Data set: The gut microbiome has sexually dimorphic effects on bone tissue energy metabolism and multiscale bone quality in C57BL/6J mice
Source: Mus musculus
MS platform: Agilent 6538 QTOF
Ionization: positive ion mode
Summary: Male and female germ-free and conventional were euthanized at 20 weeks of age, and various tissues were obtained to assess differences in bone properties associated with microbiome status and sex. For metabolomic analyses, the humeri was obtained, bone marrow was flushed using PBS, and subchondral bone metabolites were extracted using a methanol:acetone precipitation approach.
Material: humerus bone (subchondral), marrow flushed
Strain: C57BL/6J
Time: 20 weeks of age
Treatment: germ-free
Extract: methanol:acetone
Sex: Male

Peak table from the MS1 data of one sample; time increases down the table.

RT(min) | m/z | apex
23.48 | 991.792 | 1.9e3
23.48 | 567.882 | 1.9e3
23.48 | 1314.736 | 1.7e3
23.50 | 828.802 | 5.6e3
23.52 | 598.833 | 2.1e3
23.55 | 226.210 | 2.1e3
23.55 | 354.886 | 2.0e3
23.57 | 1246.746 | 2.4e3
23.62 | 1178.760 | 3.2e3
23.66 | 336.925 | 5.7e3
23.66 | 651.855 | 2.4e3
23.68 | 298.022 | 3.0e3
23.68 | 762.809 | 2.5e3
23.75 | 133.956 | 2.6e3
23.77 | 598.842 | 2.0e3
23.80 | 192.155 | 2.3e3
23.80 | 268.257 | 2.1e3
23.82 | 404.905 | 4.7e3
23.82 | 1006.748 | 1.7e3
23.84 | 254.244 | 2.2e3
23.89 | 231.053 | 2.9e3
23.89 | 120.078 | 1.8e3
23.91 | 106.955 | 2.2e3
23.91 | 870.778 | 1.7e3
23.93 | 289.155 | 1.9e3
23.93 | 598.833 | 1.9e3
23.96 | 404.912 | 4.1e3
23.98 | 270.969 | 5.6e3
23.98 | 139.104 | 3.8e3
23.98 | 515.882 | 2.4e3
23.98 | 291.110 | 2.3e3
24.02 | 368.417 | 1.8e3
24.09 | 540.887 | 4.2e3
24.09 | 269.985 | 1.9e3
24.11 | 404.905 | 3.6e3
24.14 | 305.148 | 4.4e3
24.14 | 217.041 | 1.9e3
24.14 | 284.907 | 1.8e3
24.16 | 268.257 | 2.1e3
24.25 | 447.901 | 2.2e3
